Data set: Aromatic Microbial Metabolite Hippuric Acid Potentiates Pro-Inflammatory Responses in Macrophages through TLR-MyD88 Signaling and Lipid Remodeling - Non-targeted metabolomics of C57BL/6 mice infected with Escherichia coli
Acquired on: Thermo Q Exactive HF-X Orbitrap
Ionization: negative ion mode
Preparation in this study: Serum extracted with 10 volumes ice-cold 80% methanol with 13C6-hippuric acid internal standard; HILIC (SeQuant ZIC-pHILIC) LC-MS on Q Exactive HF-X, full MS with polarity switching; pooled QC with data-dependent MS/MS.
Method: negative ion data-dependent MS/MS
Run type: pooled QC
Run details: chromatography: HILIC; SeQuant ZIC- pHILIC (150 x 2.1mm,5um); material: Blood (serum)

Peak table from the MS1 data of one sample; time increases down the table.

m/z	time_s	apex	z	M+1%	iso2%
84.0091	618	3.2e6	-	-	-
230.9969	619	3.4e6	1	7	4
143.1077	620	4.0e6	-	-	-
157.1233	620	3.4e6	-	-	-
87.0451	620	3.0e6	-	-	-
135.0298	620	2.8e6	-	-	-
171.1391	620	1.3e6	-	-	-
156.9460	620	7.9e5	-	-	-
274.1410	620	5.3e5	1	19	-
91.0221	620	5.1e6	-	-	-
306.9401	621	8.3e5	-	-	-
93.0346	622	5.1e6	-	-	-
78.9591	622	5.0e6	-	-	-
135.0299	622	3.3e6	1	4	-
259.0225	622	1.0e6	1	8	-
207.0147	622	9.5e5	1	8	-
289.0332	623	4.8e5	1	11	-
161.9136	625	6.2e5	-	-	-
90.0098	625	6.1e5	-	-	-
274.8724	626	1.4e6	-	-	-
205.8952	626	4.1e5	-	-	-
101.0607	627	3.7e6	-	-	-
91.0221	627	5.4e6	-	-	-
115.0764	627	3.7e6	-	-	-
156.9460	627	7.4e5	-	-	-
73.0295	628	2.0e6	-	-	-
174.9470	628	1.0e6	-	-	-
195.9058	628	9.2e5	-	-	-
115.0764	629	3.7e6	-	-	-
129.0921	629	1.7e6	-	-	-
101.0244	630	5.5e5	-	-	-
161.9136	631	8.1e5	-	-	-
258.9918	633	4.6e5	1	10	-
93.0345	634	4.6e6	-	-	-
87.0451	636	2.7e6	-	-	-
123.9886	636	4.0e5	-	-	-
93.0346	637	4.8e6	-	-	-
115.0764	637	3.4e6	-	-	-
101.0608	639	3.6e6	-	-	-
73.0295	639	1.9e6	-	-	-
195.9058	639	1.3e6	-	-	-
76.9700	639	4.8e5	-	-	-
93.0346	640	4.7e6	-	-	-
121.0294	640	2.9e6	-	-	-
105.9894	640	1.9e6	-	-	-
350.8606	640	3.9e5	-	-	-
294.8311	641	1.8e6	-	-	-
195.9058	642	1.3e6	1	8	-
89.0244	642	1.1e6	-	-	-
114.9340	643	6.6e5	-	-	-
295.8311	643	4.9e5	-	-	-
192.9114	643	4.2e5	-	-	-
157.1233	644	3.2e6	-	-	-
259.0225	644	3.0e6	1	6	2
216.8538	644	1.7e6	-	-	-
358.9479	644	3.8e5	-	-	-
209.0303	645	5.0e5	1	8	-
117.9286	646	1.5e6	1	6	-
143.1077	648	3.7e6	-	-	-
156.9460	648	1.1e6	-	-	-
184.9856	648	4.9e5	-	-	-
101.0607	649	3.7e6	-	-	-
121.0294	649	2.8e6	-	-	-
272.8834	649	2.0e6	-	-	-
129.0920	649	1.7e6	-	-	-
161.9136	649	1.5e6	-	-	-
273.8832	649	4.3e5	-	-	-
134.8946	649	5.7e5	-	-	-
157.1233	650	3.2e6	-	-	-
76.9700	652	4.3e5	-	-	-
143.1077	654	3.4e6	-	-	-
191.0198	656	3.2e6	-	-	-
611.1457	656	2.1e6	1	25	8
667.0659	656	1.7e6	1	21	42
184.9856	656	1.5e6	1	3	-
305.0688	656	7.1e5	2	27	-
333.0288	656	4.9e5	2	24	-
101.0608	657	3.6e6	-	-	-
156.9460	657	2.7e6	-	-	-
284.9110	658	5.3e5	-	-	-
96.9696	660	5.0e6	-	-	-
173.0092	660	2.1e6	-	-	-
78.9590	660	1.8e6	-	-	-
274.1410	660	5.2e5	1	9	-
143.1077	661	3.6e6	-	-	-
214.9367	661	2.0e6	-	-	-
85.0295	661	9.9e5	-	-	-
372.9025	661	4.9e5	-	-	-
392.8771	662	5.0e5	-	-	-
87.0087	662	4.9e5	-	-	-
548.8672	662	4.0e5	-	-	-
121.0294	663	3.1e6	-	-	-
274.8821	663	2.9e6	-	-	-
129.0193	664	4.3e6	-	-	-
191.0123	664	3.9e5	-	-	-
115.0764	664	3.6e6	-	-	-
174.9519	664	1.1e6	-	-	-
90.0097	664	9.9e5	-	-	-
191.0142	664	8.7e5	-	-	-
184.9547	664	6.8e5	-	-	-
191.0239	664	6.7e5	-	-	-
174.9504	664	5.2e5	-	-	-
93.0345	665	5.1e6	-	-	-
96.9695	665	3.7e6	-	-	-
87.0451	665	3.0e6	-	-	-
129.0920	665	1.9e6	-	-	-
290.9451	665	8.0e5	-	-	-
351.0570	665	6.1e5	1	15	-
90.9335	665	4.2e5	-	-	-
249.8848	665	4.1e5	-	-	-
174.9745	665	3.9e5	-	-	-
85.0295	666	2.5e6	1	5	-
87.0087	666	8.9e5	-	-	-
366.9837	666	7.5e5	1	9	-
216.9341	666	5.1e5	-	-	-
406.8405	666	4.9e5	-	-	-
106.9284	666	4.7e5	-	-	-
424.8991	666	3.9e5	-	-	-
129.0193	667	5.3e6	1	6	-
94.9903	667	2.2e6	-	-	-
246.9394	667	2.1e6	1	8	40
88.9880	667	1.6e6	-	-	-
372.8902	667	1.1e6	1	11	13
422.9037	667	8.7e5	-	-	-
212.9892	667	7.2e5	1	15	14
131.9712	667	6.1e5	-	-	-
234.9394	667	5.1e5	-	-	-
388.9533	667	4.0e5	-	-	-
143.1076	668	3.8e6	-	-	-
84.0090	668	3.2e6	-	-	-
138.9705	668	1.1e6	-	-	-
351.3112	668	6.7e5	-	-	-
230.9997	668	6.1e5	-	-	-
147.0298	668	5.4e5	-	-	-
548.8545	668	5.2e5	-	-	-
116.9284	669	4.3e6	-	-	-
78.9590	669	4.3e6	-	-	-
98.9558	669	1.3e6	-	-	-
174.2849	669	5.3e5	-	-	-
190.2534	669	4.8e5	-	-	-
191.7905	669	4.3e5	-	-	-
214.9367	669	3.7e6	-	-	-
174.9523	669	1.3e6	-	-	-
91.0221	670	5.6e6	-	-	-
101.0607	670	3.9e6	-	-	-
288.9872	670	3.4e6	1	7	5
174.9611	670	1.2e6	-	-	-
174.9602	670	9.1e5	-	-	-
174.9375	670	4.5e5	-	-	-
166.9750	671	1.5e6	-	-	-
175.6321	671	5.3e5	-	-	-
266.9004	671	5.1e5	-	-	-
138.0195	672	4.4e6	-	-	-
157.1233	672	3.8e6	-	-	-
264.9425	672	2.4e6	-	-	-
196.9314	672	1.2e6	-	-	-
89.0244	672	1.1e6	-	-	-
194.9220	673	5.5e5	-	-	-
215.9373	673	4.6e5	-	-	-
103.9989	673	4.1e5	-	-	-
101.0607	674	4.1e6	-	-	-
84.0090	674	3.3e6	-	-	-
448.8883	674	1.5e6	-	-	-
276.8421	674	9.9e5	1	9	-
97.2385	674	4.7e5	-	-	-
96.6827	674	4.3e5	-	-	-
294.8934	674	4.0e5	-	-	-
274.9283	674	4.0e5	-	-	-
174.9526	674	1.5e6	-	-	-
97.9593	674	1.3e6	-	-	-
196.8852	675	3.4e6	-	-	-
176.9167	675	1.5e6	-	-	-
195.9267	675	1.2e6	-	-	-
274.9200	675	7.7e5	-	-	-
91.0220	677	5.6e6	-	-	-
143.1076	677	3.9e6	-	-	-
87.0451	677	2.8e6	-	-	-
121.0294	678	3.2e6	-	-	-
174.9384	678	5.5e5	-	-	-
138.0195	679	4.4e6	-	-	-
96.9622	680	5.0e5	-	-	-
78.9588	680	3.2e6	-	-	-
84.0090	680	3.2e6	-	-	-
93.0345	681	5.1e6	-	-	-
174.9624	681	5.7e5	-	-	-
174.9756	681	4.1e5	-	-	-
93.0013	682	8.2e5	-	-	-
78.9590	683	3.3e6	-	-	-
94.9903	683	1.9e6	-	-	-
78.9590	686	3.1e6	-	-	-
96.9696	686	2.5e6	-	-	-
174.9754	686	4.3e5	-	-	-
143.1076	688	3.9e6	-	-	-
129.0920	688	1.8e6	-	-	-
174.9526	688	1.2e6	-	-	-
275.8820	688	7.1e5	-	-	-
548.8546	688	4.6e5	-	-	-
86.9747	689	5.6e6	-	-	-
87.0451	689	2.7e6	-	-	-
94.9903	689	1.7e6	-	-	-
154.9656	689	5.7e5	-	-	-
116.9285	691	5.2e6	-	-	-
248.8870	691	4.3e5	-	-	-
176.9607	692	1.7e6	-	-	-
196.8948	692	3.8e5	-	-	-
91.0221	692	5.2e6	-	-	-
89.0244	692	1.1e6	-	-	-
256.8715	692	4.0e5	-	-	-
352.9250	692	3.9e5	-	-	-
138.0196	693	4.6e6	-	-	-
101.0607	693	4.0e6	-	-	-
115.0764	693	3.8e6	-	-	-
157.1233	693	3.4e6	-	-	-
129.0920	693	1.9e6	-	-	-
526.8852	694	3.6e6	1	5	-
84.0091	694	3.1e6	-	-	-
73.0294	694	2.0e6	-	-	-
702.8502	695	6.4e5	-	-	-
726.7956	696	1.1e6	-	-	-
116.9285	697	5.2e6	-	-	-
96.9696	697	2.1e6	-	-	-
73.0294	697	2.1e6	-	-	-
91.0220	698	5.3e6	-	-	-
176.9607	698	1.6e6	-	-	-
129.0920	699	1.7e6	-	-	-
358.9067	699	3.8e5	-	-	-
94.9903	700	1.4e6	-	-	-
157.1233	702	3.4e6	-	-	-
173.0092	702	5.4e5	-	-	-
200.9531	702	4.3e5	-	-	-
87.0451	703	2.7e6	-	-	-
386.0336	703	7.3e5	1	9	11
129.0920	704	1.9e6	-	-	-
326.8455	704	5.2e5	-	-	-
101.0607	705	4.0e6	-	-	-
143.1076	705	3.8e6	-	-	-
73.0294	705	1.9e6	-	-	-
91.0220	707	5.4e6	-	-	-
93.0345	707	5.1e6	-	-	-
115.0764	707	3.7e6	-	-	-
89.0244	707	9.9e5	-	-	-
101.0243	707	5.8e5	-	-	-
96.9696	708	2.0e6	-	-	-
73.0294	708	1.8e6	-	-	-
129.0920	708	1.8e6	-	-	-
344.3195	708	5.8e5	-	-	-
78.9590	712	2.2e6	-	-	-
116.9285	713	5.2e6	-	-	-
86.9747	713	3.8e6	-	-	-
94.9902	713	1.1e6	-	-	-
232.9761	713	9.6e5	1	8	5
174.9528	714	8.4e5	-	-	-
89.0244	715	1.0e6	-	-	-
159.8938	716	4.7e5	-	-	-
121.0294	717	2.9e6	-	-	-
94.9903	717	1.1e6	-	-	-
162.8934	717	7.7e5	-	-	-
160.8927	717	5.0e5	-	-	-
143.1077	718	3.9e6	-	-	-
73.0294	718	2.0e6	-	-	-
174.9521	719	8.0e5	-	-	-
156.8948	719	4.3e5	-	-	-
219.1754	723	4.1e6	-	-	-
87.0451	724	2.7e6	-	-	-
73.0295	724	1.8e6	1	4	-
129.0921	724	1.8e6	-	-	-
91.0221	725	5.2e6	-	-	-
93.0346	725	5.1e6	-	-	-
101.0607	725	3.9e6	-	-	-
157.1233	725	3.6e6	-	-	-
121.0294	725	2.9e6	-	-	-
96.9697	725	1.8e6	-	-	-
89.0244	725	1.0e6	-	-	-
174.9531	725	9.0e5	-	-	-
171.1391	728	1.3e6	-	-	-
90.0097	729	9.6e5	-	-	-
174.9522	729	7.5e5	-	-	-
86.9747	730	3.2e6	-	-	-
121.0294	732	3.1e6	-	-	-
129.0921	733	1.8e6	-	-	-
73.0295	733	1.8e6	-	-	-
116.9286	735	5.3e6	-	-	-
129.0920	736	1.7e6	-	-	-
116.9285	737	5.4e6	-	-	-
157.1233	737	3.7e6	-	-	-
84.0091	737	3.1e6	-	-	-
219.1755	738	4.4e6	-	-	-
90.0097	739	1.2e6	-	-	-
143.1077	740	3.8e6	-	-	-
93.0013	740	7.6e5	-	-	-
157.1233	741	3.8e6	-	-	-
121.0294	741	3.0e6	-	-	-
171.1391	741	1.3e6	-	-	-
327.8396	743	3.8e5	2	20	-
91.0220	744	5.2e6	-	-	-
116.9285	744	5.2e6	-	-	-
115.0764	744	3.7e6	-	-	-
143.1077	744	3.7e6	-	-	-
101.0607	744	3.5e6	-	-	-
84.0091	744	3.2e6	-	-	-
90.0098	744	1.3e6	-	-	-
73.0295	745	1.9e6	-	-	-
129.0920	745	1.8e6	-	-	-
550.8312	745	5.2e5	-	-	-
105.9894	746	8.9e5	-	-	-
174.9522	747	7.3e5	-	-	-
129.0921	748	1.9e6	-	-	-
115.0764	749	3.6e6	-	-	-
96.9697	749	1.6e6	-	-	-
138.0196	750	4.2e6	-	-	-
101.0607	750	3.5e6	-	-	-
121.0294	750	3.1e6	-	-	-
86.9747	750	2.6e6	-	-	-
374.8665	750	4.1e5	-	-	-
91.0221	751	5.1e6	-	-	-
219.1755	751	4.5e6	-	-	-
157.1233	751	3.6e6	-	-	-
116.9285	752	5.3e6	-	-	-
191.0198	752	2.2e6	-	-	-
94.9903	752	7.8e5	-	-	-
101.0607	752	3.7e6	-	-	-
115.0764	752	3.5e6	-	-	-
105.9894	752	8.4e5	-	-	-
87.0451	754	2.6e6	-	-	-
171.1391	754	1.2e6	-	-	-
174.9525	754	6.6e5	-	-	-
96.9696	756	1.5e6	-	-	-
116.9285	757	5.5e6	-	-	-
90.0097	757	1.2e6	-	-	-
129.0921	759	1.8e6	-	-	-
89.0244	759	9.5e5	-	-	-
196.9386	760	1.1e6	-	-	-
87.0451	761	2.7e6	-	-	-
86.9747	761	2.4e6	-	-	-
96.9697	762	1.5e6	-	-	-
93.0345	763	5.2e6	-	-	-
219.1755	763	4.4e6	-	-	-
138.0196	763	4.1e6	-	-	-
115.0764	763	3.6e6	-	-	-
392.8772	763	8.7e5	-	-	-
91.0221	764	5.1e6	-	-	-
101.0607	764	3.6e6	-	-	-
174.9525	764	6.7e5	-	-	-
94.9806	766	6.5e6	-	-	-
171.1394	766	1.1e6	-	-	-
93.0346	767	5.3e6	-	-	-
143.1077	767	3.5e6	-	-	-
73.0295	769	1.8e6	-	-	-
157.1233	771	3.7e6	-	-	-
84.0091	771	3.2e6	-	-	-
191.0198	771	1.7e6	-	-	-
116.9285	772	5.6e6	-	-	-
86.9747	774	2.5e6	-	-	-
73.0295	774	1.6e6	-	-	-
94.9903	774	7.1e5	-	-	-
174.9523	774	6.1e5	-	-	-
157.1233	775	3.5e6	-	-	-
90.0097	776	1.3e6	-	-	-
174.9527	776	6.3e5	-	-	-
96.9696	777	1.5e6	-	-	-
93.0346	778	5.1e6	-	-	-
101.0607	778	3.6e6	-	-	-
115.0764	778	3.6e6	-	-	-
112.9372	778	2.4e6	-	-	-
93.0345	780	5.1e6	-	-	-
73.0294	780	1.8e6	-	-	-
157.1233	781	3.6e6	-	-	-
121.0294	781	3.0e6	-	-	-
90.0097	781	1.2e6	-	-	-
191.0197	782	1.8e6	-	-	-
129.0920	782	1.7e6	-	-	-
89.0244	782	1.1e6	-	-	-
94.9806	783	5.8e6	-	-	-
78.9590	783	1.4e6	-	-	-
84.0090	785	3.3e6	-	-	-
90.0097	785	1.1e6	-	-	-
91.0220	786	5.0e6	-	-	-
89.0244	788	1.1e6	-	-	-
138.0196	789	4.1e6	-	-	-
143.1077	790	3.5e6	-	-	-
254.9817	791	9.2e5	1	7	5
116.9285	792	5.1e6	-	-	-
96.9696	793	1.5e6	-	-	-
90.0097	793	1.1e6	-	-	-
91.0220	794	5.1e6	-	-	-
101.0607	794	3.5e6	-	-	-
94.9806	795	6.6e6	-	-	-
78.9590	795	1.4e6	-	-	-
84.0091	796	3.2e6	-	-	-
94.9902	797	6.3e5	-	-	-
116.9285	799	5.6e6	-	-	-
171.1391	799	1.3e6	-	-	-
91.0221	800	5.3e6	-	-	-
143.1077	800	3.5e6	-	-	-
115.0764	800	3.4e6	-	-	-
174.9524	800	5.8e5	-	-	-
94.9902	802	6.2e5	-	-	-
174.9612	802	5.7e5	-	-	-
157.1233	802	3.6e6	-	-	-
121.0295	802	3.0e6	-	-	-
